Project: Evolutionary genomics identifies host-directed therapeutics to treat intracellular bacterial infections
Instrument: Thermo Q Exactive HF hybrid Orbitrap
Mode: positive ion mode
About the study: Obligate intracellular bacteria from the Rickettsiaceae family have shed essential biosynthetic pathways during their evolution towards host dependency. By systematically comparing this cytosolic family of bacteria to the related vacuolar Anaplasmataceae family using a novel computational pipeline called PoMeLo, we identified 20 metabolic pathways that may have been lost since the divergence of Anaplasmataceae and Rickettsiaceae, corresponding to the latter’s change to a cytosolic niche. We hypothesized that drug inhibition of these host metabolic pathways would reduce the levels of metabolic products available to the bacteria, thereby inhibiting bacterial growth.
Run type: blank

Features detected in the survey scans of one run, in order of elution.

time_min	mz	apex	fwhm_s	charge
2.91	449.3603	1.9e5	4	-
2.91	472.4362	1.4e5	6	-
2.91	898.1504	1.3e5	3	1
2.92	444.4049	1.3e5	4	1
2.93	256.2271	1.2e5	3	-
2.95	554.1760	4.3e5	3	1
2.95	582.2066	1.1e5	2	-
2.96	221.1751	1.7e5	3	-
2.96	269.2109	1.6e5	3	-
2.96	371.1010	1.4e5	3	-
2.96	452.3581	7.7e4	25	-
2.96	488.4068	7.2e4	6	-
2.96	266.1726	4.4e5	3	1
2.96	406.2929	3.6e5	3	-
2.96	270.2427	3.5e5	3	1
2.96	362.3028	3.3e5	3	-
2.96	793.6277	3.0e5	2	1
2.96	368.3158	2.8e5	3	-
2.96	771.6462	2.0e5	2	-
2.96	301.7955	1.8e5	2	-
2.96	229.1799	1.8e5	2	-
2.96	493.2857	1.4e5	3	-
2.96	507.4012	8.4e4	4	-
2.96	286.2375	7.9e4	3	-
2.96	287.2216	7.8e4	2	-
2.96	352.3208	7.7e4	4	-
2.96	278.8932	7.3e4	6	-
2.97	386.3263	1.8e5	3	-
2.98	301.7872	1.1e5	2	-
2.99	410.3476	1.0e5	5	-
2.99	306.2791	1.0e5	2	-
2.99	359.2405	8.8e4	12	-
3.00	368.3010	7.5e4	98	-
3.03	468.3690	9.3e4	2	-
3.04	588.4476	4.2e5	3	1
3.04	545.3804	8.5e4	3	-
3.04	388.3939	3.7e5	3	1
3.04	602.4634	3.5e5	2	1
3.04	532.3848	1.2e5	2	1
3.04	256.2272	1.1e5	3	-
3.04	574.4317	8.8e4	2	1
3.04	818.6202	8.7e4	2	1
3.04	272.2220	7.4e4	2	-
3.05	381.2996	7.5e4	3	-
3.06	774.5941	1.3e5	3	-
3.06	912.1651	2.4e5	2	1
3.06	627.2513	1.9e5	3	1
3.06	953.1923	1.1e5	2	-
3.06	538.4310	1.0e5	3	-
3.06	632.2068	8.0e4	6	-
3.07	917.1207	1.8e5	2	-
3.07	730.5672	1.7e5	2	1
3.07	940.1973	1.2e5	2	-
3.07	655.2822	7.3e4	4	-
3.08	301.7962	8.5e4	5	-
3.08	374.3629	7.6e4	34	-
3.09	686.5412	2.6e5	3	1
3.09	227.2118	2.2e5	2	-
3.09	221.1752	2.0e5	2	-
3.09	793.6274	1.9e5	2	-
3.09	494.4053	1.5e5	3	-
3.09	270.2426	1.5e5	3	-
3.09	227.1642	1.5e5	2	-
3.09	615.4872	1.3e5	35	-
3.09	269.2110	1.2e5	2	-
3.09	229.1798	1.2e5	2	-
3.09	368.3157	1.1e5	3	-
3.09	294.1677	1.1e5	2	-
3.09	493.2859	9.9e4	2	-
3.09	245.1747	9.8e4	2	-
3.09	340.3209	9.8e4	2	-
3.09	488.4069	8.8e4	3	-
3.09	507.4016	7.5e4	2	-
3.09	266.1726	4.6e5	3	-
3.09	362.3028	4.0e5	2	1
3.09	287.2216	3.9e5	2	-
3.09	386.3262	1.4e5	2	-
3.09	414.2311	1.4e5	33	-
3.09	777.5440	1.4e5	2	-
3.09	755.5307	1.4e5	2	2
3.09	222.1833	1.2e5	2	-
3.09	220.1674	9.6e4	2	-
3.09	334.3086	9.6e4	2	-
3.09	304.2998	8.8e4	3	-
3.09	746.5625	8.6e4	21	-
3.09	848.7695	7.7e4	4	-
3.09	318.3002	7.6e4	33	-
3.10	642.5156	3.7e5	3	1
3.10	733.5185	2.6e5	2	2
3.10	450.3789	1.5e5	2	1
3.10	429.4050	1.4e5	30	1
3.10	353.3890	1.3e5	3	-
3.10	328.3209	1.2e5	3	-
3.10	412.3781	1.1e5	3	-
3.10	364.2842	1.1e5	12	-
3.10	696.5252	8.1e4	5	-
3.10	455.3340	7.6e4	2	-
3.11	711.5052	3.3e5	2	2
3.11	301.7889	1.1e5	3	-
3.11	342.3000	7.6e4	3	-
